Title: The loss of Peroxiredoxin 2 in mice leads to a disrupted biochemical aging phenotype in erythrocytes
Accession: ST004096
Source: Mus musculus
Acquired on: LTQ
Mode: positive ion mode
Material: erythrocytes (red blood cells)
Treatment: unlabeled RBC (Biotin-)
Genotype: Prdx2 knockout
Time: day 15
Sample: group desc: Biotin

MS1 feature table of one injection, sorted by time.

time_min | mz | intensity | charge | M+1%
5.86 | 288.1 | 1.5e4 | - | -
5.86 | 483.1 | 1.5e4 | - | -
5.86 | 403.4 | 1.4e4 | - | -
5.86 | 849.4 | 1.3e4 | - | -
5.86 | 528.2 | 1.2e4 | - | -
5.86 | 863.0 | 1.1e4 | - | -
5.86 | 416.6 | 1.0e4 | - | -
5.87 | 579.6 | 3.7e4 | - | -
5.87 | 557.5 | 2.7e4 | - | -
5.87 | 770.5 | 2.6e4 | - | -
5.87 | 868.1 | 2.0e4 | - | -
5.87 | 814.5 | 1.8e4 | - | -
5.87 | 697.5 | 1.7e4 | - | -
5.87 | 131.2 | 1.4e4 | - | -
5.87 | 858.3 | 1.1e4 | - | -
5.87 | 700.4 | 1.1e4 | - | -
5.87 | 768.8 | 1.0e4 | - | -
5.87 | 910.3 | 9.5e3 | - | -
5.88 | 675.4 | 2.4e4 | - | -
5.88 | 766.3 | 1.9e4 | - | -
5.88 | 867.2 | 1.7e4 | - | -
5.88 | 815.8 | 2.9e4 | - | -
5.88 | 815.1 | 1.6e4 | - | -
5.89 | 802.8 | 5.2e4 | 1 | 64
5.89 | 816.7 | 4.0e4 | - | -
5.89 | 818.1 | 2.3e4 | - | -
5.89 | 422.2 | 1.7e4 | - | -
5.89 | 776.3 | 1.1e4 | - | -
5.89 | 774.1 | 9.3e3 | - | -
5.90 | 535.7 | 2.2e4 | - | -
5.90 | 513.4 | 1.7e4 | - | -
5.90 | 771.3 | 1.3e4 | - | -
5.90 | 270.2 | 1.3e4 | - | -
5.90 | 491.3 | 1.2e4 | - | -
5.90 | 800.5 | 1.1e4 | - | -
5.90 | 861.4 | 1.0e4 | - | -
5.90 | 798.7 | 4.3e4 | - | -
5.90 | 405.6 | 3.2e4 | - | -
5.90 | 795.5 | 1.4e4 | - | -
5.92 | 896.9 | 1.5e4 | - | -
5.92 | 297.1 | 9.5e3 | - | -
5.92 | 777.6 | 1.9e4 | - | -
5.92 | 389.1 | 1.6e4 | - | -
5.92 | 278.1 | 1.2e4 | - | -
5.93 | 770.1 | 2.4e4 | - | -
5.93 | 777.9 | 2.0e4 | - | -
5.93 | 643.6 | 1.9e4 | - | -
5.94 | 778.5 | 2.5e4 | - | -
5.94 | 770.6 | 2.4e4 | - | -
5.94 | 251.0 | 1.3e4 | - | -
5.94 | 816.4 | 5.8e4 | 1 | 57
5.94 | 904.0 | 1.8e4 | - | -
5.94 | 148.4 | 1.7e4 | - | -
5.94 | 327.3 | 1.2e4 | - | -
5.94 | 381.5 | 1.2e4 | - | -
5.94 | 772.3 | 1.1e4 | - | -
5.94 | 218.1 | 1.0e4 | - | -
5.94 | 115.1 | 9.2e3 | - | -
5.95 | 377.2 | 1.2e4 | - | -
5.95 | 956.3 | 1.2e4 | - | -
5.96 | 769.3 | 2.9e4 | - | -
5.96 | 790.5 | 2.9e4 | 1 | 66
5.96 | 925.6 | 2.4e4 | - | -
5.96 | 307.1 | 2.0e4 | - | -
5.96 | 390.4 | 1.7e4 | - | -
5.96 | 478.0 | 1.6e4 | - | -
5.96 | 421.4 | 1.4e4 | - | -
5.96 | 162.0 | 1.4e4 | - | -
5.96 | 435.2 | 1.4e4 | - | -
5.96 | 827.4 | 1.3e4 | - | -
5.96 | 315.2 | 1.2e4 | - | -
5.96 | 230.1 | 1.2e4 | - | -
5.96 | 361.3 | 1.1e4 | - | -
5.96 | 434.3 | 1.0e4 | - | -
5.96 | 287.2 | 9.9e3 | - | -
5.96 | 290.2 | 9.4e3 | - | -
5.96 | 296.2 | 9.3e3 | - | -
5.96 | 963.4 | 3.9e4 | - | -
5.96 | 643.1 | 3.5e4 | - | -
5.96 | 184.2 | 2.3e4 | - | -
5.96 | 212.2 | 1.9e4 | - | -
5.96 | 271.0 | 1.5e4 | - | -
5.96 | 663.5 | 1.5e4 | - | -
5.96 | 190.2 | 1.3e4 | - | -
5.96 | 822.2 | 1.2e4 | - | -
5.96 | 214.1 | 1.0e4 | - | -
5.96 | 386.2 | 9.4e3 | - | -
5.96 | 302.1 | 9.2e3 | - | -
5.96 | 343.2 | 9.0e3 | - | -
5.97 | 701.4 | 6.4e4 | 1 | 34
5.97 | 204.2 | 5.7e4 | - | -
5.97 | 848.3 | 2.4e4 | 1 | 47
5.97 | 716.4 | 2.4e4 | - | -
5.97 | 103.2 | 2.3e4 | - | -
5.97 | 329.2 | 2.2e4 | - | -
5.97 | 971.1 | 2.0e4 | - | -
5.97 | 368.3 | 1.8e4 | - | -
5.97 | 441.4 | 1.6e4 | - | -
5.97 | 940.7 | 1.4e4 | - | -
5.97 | 457.4 | 1.2e4 | - | -
5.97 | 225.2 | 1.1e4 | - | -
5.97 | 444.1 | 1.1e4 | - | -
5.97 | 451.0 | 1.0e4 | - | -
5.97 | 284.2 | 1.0e4 | - | -
5.97 | 348.1 | 1.0e4 | - | -
5.97 | 434.7 | 9.7e3 | - | -
5.97 | 249.2 | 9.3e3 | - | -
5.97 | 322.2 | 9.1e3 | - | -
5.98 | 338.3 | 4.4e4 | - | -
5.98 | 174.1 | 2.2e4 | - | -
5.98 | 723.5 | 2.1e4 | - | -
5.98 | 854.5 | 2.0e4 | - | -
5.98 | 385.3 | 1.9e4 | - | -
5.98 | 268.2 | 1.7e4 | - | -
5.98 | 239.2 | 1.4e4 | - | -
5.98 | 656.9 | 1.4e4 | - | -
5.98 | 582.2 | 1.3e4 | - | -
5.98 | 875.0 | 1.3e4 | - | -
5.98 | 593.9 | 1.3e4 | - | -
5.98 | 519.4 | 1.1e4 | - | -
5.98 | 799.9 | 4.1e4 | - | -
5.98 | 168.1 | 2.5e4 | - | -
5.98 | 278.5 | 2.2e4 | - | -
5.98 | 971.7 | 1.7e4 | - | -
5.98 | 400.6 | 1.5e4 | - | -
5.98 | 612.4 | 1.1e4 | - | -
5.99 | 414.2 | 5.9e4 | - | -
5.99 | 440.1 | 5.4e4 | - | -
5.99 | 820.5 | 4.0e4 | - | -
5.99 | 824.8 | 3.3e4 | - | -
5.99 | 510.0 | 3.1e4 | - | -
5.99 | 131.2 | 1.9e4 | - | -
5.99 | 987.4 | 1.9e4 | - | -
5.99 | 259.2 | 1.8e4 | - | -
5.99 | 437.7 | 1.7e4 | 1 | 43
5.99 | 530.6 | 1.3e4 | - | -
5.99 | 316.3 | 1.2e4 | - | -
5.99 | 751.4 | 1.2e4 | - | -
5.99 | 687.3 | 1.1e4 | - | -
6.00 | 748.3 | 6.7e4 | - | -
6.00 | 495.7 | 5.9e4 | 1 | 43
6.00 | 621.3 | 4.8e4 | - | -
6.00 | 818.3 | 4.3e4 | 1 | 79
6.00 | 762.4 | 4.1e4 | 1 | 40
6.00 | 871.3 | 3.2e4 | - | -
6.00 | 878.3 | 2.9e4 | 1 | 31
6.00 | 508.3 | 2.6e4 | - | -
6.00 | 864.4 | 2.3e4 | - | -
6.00 | 985.1 | 2.0e4 | - | -
6.00 | 132.3 | 1.6e4 | - | -
6.00 | 793.7 | 1.6e4 | - | -
6.00 | 972.3 | 1.4e4 | - | -
6.00 | 724.6 | 1.3e4 | - | -
6.00 | 253.2 | 1.3e4 | - | -
6.00 | 605.5 | 1.1e4 | - | -
6.00 | 289.1 | 1.1e4 | - | -
6.01 | 834.5 | 6.5e4 | - | -
6.01 | 524.0 | 6.3e4 | 1 | 27
6.01 | 496.1 | 5.7e4 | 1 | 45
6.01 | 836.4 | 3.2e4 | - | -
6.01 | 632.5 | 2.8e4 | - | -
6.01 | 372.1 | 2.0e4 | - | -
6.01 | 841.2 | 1.6e4 | - | -
6.01 | 979.8 | 1.4e4 | - | -
6.01 | 883.7 | 1.3e4 | - | -
6.01 | 134.1 | 1.0e4 | - | -
6.01 | 528.3 | 4.5e4 | - | -
6.01 | 484.4 | 4.1e4 | - | -
6.01 | 954.5 | 4.0e4 | 1 | 46
6.01 | 494.6 | 3.3e4 | - | -
6.01 | 514.1 | 2.5e4 | - | -
6.01 | 840.3 | 1.8e4 | - | -
6.01 | 459.0 | 1.8e4 | - | -
6.01 | 652.6 | 1.7e4 | - | -
6.01 | 529.6 | 1.6e4 | - | -
6.01 | 873.1 | 1.5e4 | - | -
6.01 | 685.4 | 1.1e4 | - | -
6.01 | 858.3 | 1.0e4 | - | -
6.02 | 468.0 | 4.4e4 | - | -
6.02 | 416.2 | 3.2e4 | - | -
6.02 | 653.2 | 1.6e4 | - | -
6.02 | 373.4 | 1.4e4 | - | -
6.02 | 564.7 | 1.4e4 | - | -
6.02 | 400.1 | 1.4e4 | - | -
6.02 | 851.6 | 1.2e4 | - | -
6.02 | 311.2 | 1.2e4 | - | -
6.02 | 504.4 | 1.1e4 | - | -
6.02 | 533.4 | 9.8e3 | - | -
6.02 | 493.9 | 9.3e3 | - | -
6.02 | 754.7 | 3.1e4 | - | -
6.02 | 365.7 | 2.7e4 | - | -
6.02 | 245.1 | 2.4e4 | - | -
6.02 | 258.3 | 1.9e4 | - | -
6.02 | 322.3 | 1.7e4 | - | -
6.02 | 357.4 | 1.5e4 | - | -
6.02 | 505.5 | 1.1e4 | - | -
6.03 | 160.4 | 3.7e4 | - | -
6.03 | 682.5 | 3.6e4 | - | -
6.03 | 610.1 | 1.7e4 | - | -
6.03 | 821.2 | 1.5e4 | - | -
